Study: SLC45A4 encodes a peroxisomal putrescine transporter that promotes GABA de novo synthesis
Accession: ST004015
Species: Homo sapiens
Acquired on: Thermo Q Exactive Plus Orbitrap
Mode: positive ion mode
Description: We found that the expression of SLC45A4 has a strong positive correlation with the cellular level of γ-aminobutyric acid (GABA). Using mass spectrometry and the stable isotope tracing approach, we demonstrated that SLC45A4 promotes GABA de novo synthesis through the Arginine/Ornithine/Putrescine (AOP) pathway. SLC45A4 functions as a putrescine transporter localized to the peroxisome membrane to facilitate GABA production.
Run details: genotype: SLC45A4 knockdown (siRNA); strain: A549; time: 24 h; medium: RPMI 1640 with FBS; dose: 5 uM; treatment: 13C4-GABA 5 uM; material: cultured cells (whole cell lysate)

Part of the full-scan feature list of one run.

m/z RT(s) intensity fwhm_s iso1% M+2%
300.077 302 3.0e4 14 - -
112.103 303 1.6e5 17 - -
147.080 303 6.7e4 200 - -
206.139 303 3.7e4 168 - -
319.085 303 3.5e4 15 - -
278.108 303 5.4e4 15 - -
278.058 303 5.4e4 19 - -
232.169 303 5.3e4 199 - -
142.122 303 3.2e4 214 - -
262.080 303 4.1e4 18 - -
322.059 303 3.8e4 18 - -
240.098 304 6.5e4 18 - -
243.083 304 3.4e4 115 - -
181.133 304 3.4e4 113 - -
159.112 304 2.2e5 23 - -
110.088 304 2.1e5 20 - -
156.093 304 1.3e5 16 - -
160.104 306 1.7e5 17 - -
199.169 306 3.9e4 236 - -
125.076 306 3.8e4 15 - -
266.196 306 3.2e4 137 - -
252.144 307 3.3e4 191 - -
141.066 307 3.2e4 88 - -
155.106 307 3.8e4 89 - -
267.171 307 3.5e4 196 - -
128.098 307 3.3e4 19 - -
112.157 307 2.5e5 9 - -
214.180 307 3.1e4 75 - -
114.161 307 3.0e4 6 - -
102.038 307 3.0e4 15 - -
293.195 308 4.8e4 200 - -
172.169 308 3.1e4 103 - -
270.279 308 3.3e4 122 - -
172.133 309 4.2e4 159 - -
274.273 309 3.1e4 79 - -
238.943 310 4.6e4 59 - -
107.967 310 1.4e5 38 - -
168.025 310 4.6e4 53 - -
352.305 311 4.3e4 210 - -
139.050 312 1.1e5 16 - -
162.907 312 5.6e4 73 - -
185.080 312 3.3e4 51 - -
444.379 313 1.4e5 25 - -
219.174 313 9.1e4 111 - -
164.078 313 6.4e4 211 - -
128.107 313 4.4e4 238 - -
115.076 313 3.4e4 164 - -
322.080 314 5.8e4 10 - -
419.274 315 2.6e5 26 - -
445.383 315 4.1e4 25 - -
214.987 315 4.0e4 37 - -
225.116 315 6.2e4 10 - -
122.096 315 3.8e4 262 - -
309.282 315 3.4e4 102 - -
200.201 315 1.7e5 109 - -
167.106 315 3.9e4 228 - -
331.002 315 3.1e4 61 - -
244.263 316 3.3e4 87 - -
230.247 316 8.4e4 14 - -
420.278 316 5.8e4 23 - -
194.146 316 5.3e4 182 - -
268.211 316 4.4e4 121 - -
120.056 316 3.4e4 224 - -
237.196 316 3.1e4 80 - -
238.201 317 2.0e5 144 - -
135.101 317 6.3e4 225 - -
296.243 317 6.0e4 22 - -
286.248 317 3.9e4 26 - -
237.169 317 3.1e4 26 - -
176.139 317 1.9e5 10 - -
169.133 318 4.0e4 147 - -
179.128 318 4.0e4 97 - -
215.125 318 1.0e5 38 - -
265.955 318 8.0e4 60 - -
273.167 318 5.1e4 72 - -
110.060 318 4.5e4 128 - -
144.175 318 3.1e4 22 - -
193.002 318 6.5e4 11 - -
168.102 318 5.5e4 146 - -
162.076 319 4.8e4 15 - -
182.138 319 3.1e4 89 - -
156.138 319 1.4e5 13 - -
302.243 321 4.6e4 8 - -
388.253 321 3.8e4 14 - -
200.128 321 6.6e4 139 - -
432.280 322 3.3e4 11 - -
344.227 322 5.2e4 17 - -
373.175 323 3.3e4 22 - -
166.107 323 1.0e5 14 - -
89.060 323 5.4e4 229 - -
180.109 323 3.5e4 16 - -
344.983 323 3.1e4 17 - -
335.181 324 3.4e4 25 - -
449.337 324 3.2e4 29 - -
119.126 324 3.1e4 49 - -
240.180 325 1.8e5 80 - -
401.206 325 7.9e4 32 - -
114.161 325 6.1e4 4 - -
279.919 325 5.6e4 97 - -
152.100 325 4.4e4 206 - -
282.932 325 4.3e4 60 - -
157.170 326 6.7e4 8 - -
302.031 326 4.0e4 9 - -
382.968 326 3.3e4 59 - -
136.076 327 8.7e4 12 - -
170.117 327 5.5e4 168 - -
280.049 327 6.8e4 11 - -
201.002 327 3.3e4 3 - -
247.166 328 2.4e5 145 - -
173.078 328 1.4e5 27 - -
183.084 328 8.5e4 11 - -
88.087 328 4.3e4 5 - -
309.137 328 1.3e5 6 - -
280.953 328 7.5e4 110 - -
148.039 329 4.5e4 12 - -
262.981 329 2.8e5 29 9 -
196.154 329 2.5e5 146 - -
90.092 330 1.3e5 50 - -
159.015 331 4.0e4 40 - -
115.087 332 8.1e4 129 - -
247.003 332 1.2e5 26 - -
420.970 332 7.3e4 22 - -
280.979 332 4.3e4 24 - -
213.970 333 4.5e4 27 - -
322.005 333 4.5e4 23 - -
134.117 333 1.1e5 71 - -
198.989 333 1.0e5 27 - -
194.117 334 1.0e5 168 - -
265.177 335 7.6e4 9 - -
326.998 335 3.9e4 17 - -
75.056 335 3.3e4 8 - -
223.041 335 3.5e4 15 - -
281.029 335 1.9e5 16 - -
183.024 335 1.2e5 48 - -
379.993 335 9.6e4 21 - -
265.051 335 4.0e4 14 - -
208.024 335 4.0e4 27 - -
214.953 335 3.9e4 12 - -
300.023 335 3.5e4 14 - -
206.027 336 2.5e5 41 - -
339.017 336 2.4e5 17 - -
299.970 336 1.4e5 19 - -
480.978 336 6.1e4 11 - -
199.039 336 2.5e5 36 - -
202.056 336 1.6e5 31 - -
325.019 336 8.3e4 14 - -
496.956 336 6.3e4 14 - -
342.975 336 4.3e4 18 - -
184.056 336 4.1e4 35 - -
254.996 336 3.9e4 24 - -
239.018 336 1.5e5 24 - -
340.996 336 1.1e5 18 - -
203.995 336 7.9e4 78 - -
324.041 336 3.8e4 29 - -
340.021 337 3.1e4 11 - -
135.080 337 3.1e4 33 - -
206.991 337 2.8e5 43 - -
256.964 337 1.1e5 15 - -
167.055 337 8.8e4 38 - -
440.002 337 7.8e4 12 - -
455.979 337 6.0e4 13 - -
112.979 337 6.0e4 43 - -
197.992 337 5.9e4 17 - -
307.062 337 5.8e4 25 - -
398.976 337 3.4e4 8 - -
338.967 338 2.5e5 23 - -
142.035 338 2.2e5 42 - -
104.993 338 2.0e5 63 - -
323.039 338 1.9e5 15 - -
282.013 338 1.8e5 14 14 18
255.980 338 1.5e5 25 - -
183.061 338 1.4e5 40 - -
182.026 338 1.2e5 49 - -
322.989 338 1.1e5 17 - -
240.002 338 9.0e4 15 - -
364.016 338 8.3e4 18 - -
97.992 338 5.8e4 43 - -
404.992 338 4.9e4 18 - -
163.135 338 4.9e4 7 - -
237.944 338 4.6e4 39 - -
116.986 338 4.5e4 38 - -
358.012 338 4.4e4 14 - -
414.953 338 3.9e4 12 - -
248.169 338 3.4e4 42 - -
282.030 338 3.3e4 12 - -
397.991 338 3.3e4 9 - -
301.949 338 3.2e4 20 - -
457.959 338 3.1e4 13 - -
297.007 338 9.7e4 24 - -
177.007 338 8.6e4 32 - -
138.068 338 5.2e4 5 - -
283.008 338 4.1e4 22 - -
309.041 338 3.0e4 11 - -
240.999 339 3.4e4 17 - -
223.058 339 8.7e4 37 - -
80.050 340 3.2e4 120 - -
72.081 340 1.2e5 14 - -
229.154 340 5.4e4 8 - -
139.018 340 7.2e4 39 - -
205.993 340 3.8e4 71 - -
